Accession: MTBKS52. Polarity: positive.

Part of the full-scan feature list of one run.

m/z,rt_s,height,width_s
688.665,941,4.1e1,5
114.011,941,1.9e1,4
100.955,941,1.5e1,6
485.474,941,1.4e1,4
520.481,941,6.4e1,14
518.462,941,3.7e1,3
690.678,941,3.5e1,8
702.687,941,2.7e1,5
699.655,941,1.7e1,6
610.621,942,6.1e1,4
650.644,942,5.3e1,18
142.991,942,3.8e1,13
698.657,942,2.3e1,3
571.397,942,3.4e1,4
105.952,942,1.2e1,5
610.611,943,6.4e1,20
482.461,943,5.0e1,12
609.610,943,4.5e1,5
628.577,943,4.2e1,5
661.629,943,2.7e1,5
422.300,943,2.4e1,3
138.975,943,2.3e1,8
617.428,943,2.1e1,4
627.554,943,2.0e1,4
481.447,943,1.8e1,3
720.724,943,1.4e1,4
226.950,943,4.6e1,20
638.633,944,6.2e1,5
678.680,944,3.9e1,10
589.538,944,3.8e1,8
507.466,944,2.3e1,3
718.710,944,1.6e1,5
676.655,944,4.2e1,6
528.527,944,4.1e1,5
494.470,944,3.7e1,5
665.661,944,2.7e1,12
497.484,944,2.7e1,4
671.619,944,1.8e1,4
505.455,944,9.1e0,3
605.573,945,4.8e1,9
555.552,945,4.1e1,7
541.553,945,4.1e1,10
571.485,945,1.6e1,3
101.966,945,1.3e1,3
591.550,945,5.3e1,3
112.518,945,4.6e1,4
243.881,945,3.0e1,3
507.458,945,2.0e1,3
117.958,945,1.0e1,6
546.497,946,6.2e1,18
141.978,946,5.9e1,5
553.551,946,5.1e1,7
642.576,946,4.6e1,7
223.984,946,3.2e1,12
513.515,946,2.9e1,3
639.656,946,2.8e1,7
492.455,946,2.5e1,8
430.902,946,1.5e1,7
652.541,946,1.4e1,6
502.446,946,1.4e1,5
581.575,946,5.6e1,16
621.600,946,4.0e1,9
643.598,946,2.9e1,4
712.666,946,2.3e1,4
701.651,946,2.0e1,5
478.441,946,1.8e1,5
655.595,946,1.8e1,9
157.082,947,6.6e1,52
549.512,947,4.1e1,6
158.966,947,3.5e1,6
617.577,947,3.5e1,5
583.593,947,3.1e1,8
673.639,947,2.9e1,6
456.452,947,1.9e1,5
681.677,947,1.8e1,3
438.396,947,1.4e1,8
754.711,947,1.1e1,5
508.482,947,6.9e1,8
577.546,947,5.5e1,15
593.581,947,5.2e1,3
656.609,947,3.5e1,7
568.441,947,2.1e1,4
506.464,948,4.8e1,10
112.515,948,4.6e1,12
494.461,948,4.5e1,11
688.667,948,4.4e1,11
589.553,948,4.0e1,6
601.541,948,2.7e1,6
533.483,948,2.4e1,5
963.610,948,1.4e1,4
664.665,948,4.8e1,10
397.210,948,4.6e1,4
678.694,948,3.7e1,3
518.471,948,3.5e1,5
470.462,948,3.1e1,6
680.691,948,2.6e1,5
354.193,948,2.4e1,3
567.561,949,5.7e1,12
182.960,949,4.8e1,8
690.679,949,4.5e1,4
674.639,949,4.4e1,7
702.657,949,4.1e1,4
623.617,949,3.7e1,8
626.555,949,2.8e1,4
682.616,949,2.0e1,9
663.647,949,3.4e1,7
704.666,949,3.1e1,7
521.482,949,3.1e1,5
480.443,949,3.0e1,5
470.468,949,2.9e1,7
110.017,949,1.9e1,14
694.717,949,1.6e1,3
485.491,949,1.2e1,5
624.633,950,6.5e1,12
586.531,950,5.6e1,4
628.579,950,5.4e1,6
484.476,950,3.5e1,5
647.606,950,3.4e1,5
535.501,950,3.3e1,10
527.524,950,3.1e1,5
468.453,950,2.7e1,6
115.963,950,2.3e1,11
720.735,950,1.9e1,6
699.649,950,1.6e1,7
355.285,950,1.2e1,5
428.313,950,1.2e1,4
537.513,950,4.1e1,4
670.620,950,3.4e1,5
158.963,950,3.3e1,4
100.957,950,1.2e1,3
512.519,951,6.0e1,4
658.622,951,4.9e1,15
555.565,951,3.6e1,7
521.472,951,3.1e1,6
464.417,951,1.8e1,5
695.687,951,1.7e1,4
730.693,951,1.6e1,5
607.589,951,5.2e1,10
644.611,951,4.8e1,3
609.605,951,4.7e1,5
635.622,951,3.8e1,10
939.598,951,2.8e1,4
577.540,952,5.1e1,10
226.948,952,4.5e1,4
441.312,952,4.0e1,6
649.638,952,3.8e1,4
686.657,952,3.2e1,4
513.509,952,2.3e1,5
492.461,952,2.3e1,4
743.716,952,1.1e1,3
560.517,952,5.9e1,4
539.531,952,4.4e1,3
653.666,952,2.9e1,7
1005.561,952,1.4e1,3
436.371,952,1.4e1,5
306.889,952,1.3e1,7
579.557,953,6.4e1,23
496.486,953,4.5e1,7
597.609,953,3.4e1,6
146.980,953,3.3e1,8
659.625,953,2.7e1,6
730.712,953,1.7e1,4
593.572,953,6.4e1,14
141.977,953,4.7e1,4
637.637,953,4.6e1,24
623.609,953,4.4e1,8
635.625,953,4.4e1,3
494.456,953,4.4e1,7
663.664,953,3.4e1,6
547.494,953,2.9e1,17
143.068,953,2.8e1,17
638.648,954,5.7e1,7
563.538,954,5.1e1,7
611.617,954,3.4e1,6
693.720,954,1.7e1,6
517.449,954,1.1e1,4
621.607,954,5.2e1,6
563.528,954,5.0e1,6
672.643,954,4.6e1,5
521.482,954,2.8e1,10
886.557,954,1.8e1,6
619.420,954,1.7e1,5
113.962,954,1.1e1,6
508.475,955,6.9e1,8
586.533,955,4.9e1,4
535.491,955,3.0e1,9
507.468,955,2.2e1,7
486.491,955,2.0e1,6
101.964,955,1.4e1,4
556.563,955,4.7e1,6
549.503,955,3.8e1,5
702.669,955,3.5e1,5
714.676,955,3.0e1,3
684.626,955,2.8e1,4
486.346,955,2.2e1,4
471.333,955,2.1e1,5
567.553,956,6.0e1,4
621.595,956,5.2e1,8
544.475,956,3.2e1,4
601.543,956,2.9e1,5
165.988,956,2.9e1,7
129.989,956,1.4e1,5
581.574,956,6.0e1,6
157.079,956,5.6e1,6
383.303,956,4.2e1,4
506.472,956,3.9e1,6
737.467,956,1.5e1,6
663.468,956,1.4e1,3
472.489,956,1.1e1,4
520.477,957,5.7e1,7
539.524,957,4.7e1,3
701.679,957,1.7e1,7
397.286,957,4.1e1,4
666.658,957,4.0e1,3
690.669,957,3.9e1,9
145.955,957,3.2e1,5
485.342,957,3.2e1,3
673.637,957,2.8e1,9
129.994,957,1.5e1,4
136.016,957,1.2e1,3
646.617,958,6.9e1,23
644.597,958,5.7e1,5
633.607,958,4.9e1,8
661.632,958,3.5e1,5
656.598,958,3.5e1,5
657.610,958,2.3e1,4
464.407,958,1.7e1,5
101.007,958,1.3e1,4
586.519,958,4.6e1,5
146.980,958,4.0e1,13
384.338,958,2.9e1,4
223.989,958,2.5e1,4
679.682,958,2.4e1,6
497.483,958,2.0e1,8
485.474,958,1.8e1,5
157.083,959,5.9e1,14
813.498,959,5.4e1,7
441.312,959,5.0e1,5
338.341,959,4.6e1,3
362.925,959,2.7e1,8
726.658,959,1.6e1,5
569.574,959,4.8e1,10
670.620,959,4.4e1,8
482.457,959,3.8e1,8
468.457,959,1.9e1,5
339.272,959,1.8e1,6
466.437,959,1.8e1,9
508.483,960,5.3e1,6
551.527,960,4.9e1,4
652.668,960,4.7e1,7
649.635,960,4.1e1,6
182.963,960,3.7e1,4
561.511,960,3.3e1,7
105.953,960,1.1e1,3
662.647,960,6.8e1,23
676.659,960,5.0e1,17
600.401,960,4.9e1,4
537.515,960,4.3e1,4
589.535,960,3.9e1,4
652.654,960,3.9e1,7
643.587,960,2.7e1,4
601.425,960,2.5e1,4
443.326,960,1.9e1,6
756.682,960,1.1e1,4
557.455,960,1.0e1,5
510.498,961,6.4e1,4
539.531,961,4.2e1,7
656.613,961,4.1e1,6
672.633,961,3.7e1,7
629.562,961,3.2e1,4
937.566,961,2.5e1,3
681.690,961,1.5e1,3
519.467,961,1.3e1,5
660.638,961,5.5e1,6
692.701,961,4.2e1,4
265.958,961,3.3e1,8
702.682,961,3.3e1,6
250.175,961,2.8e1,5
718.706,961,2.6e1,6
714.674,961,2.1e1,3
702.860,961,1.9e1,9
101.504,961,1.3e1,9
619.589,962,4.6e1,11
413.268,962,3.4e1,8
103.956,962,3.3e1,26
498.894,962,1.9e1,5
136.019,962,1.9e1,10
560.507,962,6.0e1,10
591.558,962,5.0e1,17
563.528,962,4.7e1,15
631.582,962,4.0e1,7
541.548,962,3.7e1,17
293.273,962,3.6e1,3
430.906,962,3.4e1,10
670.614,962,3.1e1,3
497.484,962,2.6e1,8
710.651,962,1.9e1,5
545.477,962,1.8e1,4
603.407,962,1.1e1,4
752.734,962,1.1e1,5
556.571,963,4.7e1,3
609.609,963,4.5e1,7
367.282,963,4.4e1,2
312.316,963,4.1e1,4
222.144,963,3.8e1,4
645.597,963,3.8e1,11
666.678,963,3.7e1,7
145.953,963,2.5e1,5
427.323,963,2.4e1,5
689.676,963,2.1e1,4
464.415,963,1.4e1,3
469.923,963,1.0e1,3
658.616,964,6.4e1,20
716.697,964,3.0e1,10
597.601,964,3.0e1,4
901.557,964,2.0e1,4
486.489,964,1.8e1,4
393.313,964,1.3e1,4
695.640,964,1.2e1,5
574.531,964,5.9e1,4
158.964,964,4.5e1,7
525.519,964,4.3e1,9
691.683,964,2.9e1,6
511.504,964,2.2e1,2
694.680,964,2.2e1,3
456.447,964,1.6e1,7
688.663,965,5.0e1,5
647.613,965,3.8e1,12
706.704,965,3.1e1,5
698.655,965,2.2e1,5
102.085,965,1.5e1,8
341.257,965,1.3e1,5
721.730,965,1.1e1,4
553.537,965,5.7e1,5
651.648,965,4.3e1,6
710.640,965,2.2e1,4
530.459,965,2.0e1,9
129.986,965,1.8e1,11
555.563,966,4.1e1,9
633.599,966,3.9e1,3
549.510,966,3.9e1,23
686.649,966,3.9e1,5
702.668,966,3.8e1,5
535.493,966,3.0e1,4
634.861,966,2.1e1,2
243.883,966,1.7e1,5
105.950,966,1.7e1,3
186.152,966,1.3e1,5
739.707,966,1.0e1,4
520.478,966,5.2e1,5
539.524,966,4.8e1,4
537.515,966,3.6e1,4
413.277,966,3.6e1,5
670.621,966,3.6e1,4
514.527,966,2.5e1,5
610.606,967,6.6e1,4
508.478,967,5.9e1,16
621.605,967,4.9e1,16
482.464,967,3.2e1,5
682.631,967,2.6e1,4
579.557,967,6.5e1,9
652.656,967,5.1e1,6
639.652,967,3.9e1,12
583.584,967,3.8e1,7
706.693,967,3.4e1,5
527.532,967,2.8e1,5
728.696,967,2.5e1,4
533.485,967,2.3e1,7
145.955,967,2.1e1,5
577.550,968,5.3e1,7
567.552,968,5.1e1,5
184.983,968,4.7e1,12
675.654,968,3.5e1,10
556.576,968,3.2e1,3
480.448,968,3.0e1,11
644.602,968,6.0e1,14
660.635,968,5.6e1,4
628.576,968,4.3e1,5
494.459,968,3.8e1,14
523.500,968,3.2e1,13
584.606,968,3.1e1,5
625.643,968,3.0e1,5
714.669,968,2.4e1,5
143.067,968,2.3e1,19
668.695,968,2.0e1,9
486.500,968,1.9e1,4
560.514,969,5.9e1,10
637.630,969,3.8e1,5
700.660,969,3.1e1,5
542.551,969,4.5e1,9
523.508,969,2.4e1,5
399.302,969,1.7e1,5
510.494,970,6.6e1,20
619.580,970,4.8e1,7
577.538,970,4.4e1,8
570.590,970,3.2e1,5
547.498,970,3.0e1,6
141.984,970,2.9e1,6
668.603,970,2.5e1,6
730.705,970,2.4e1,7
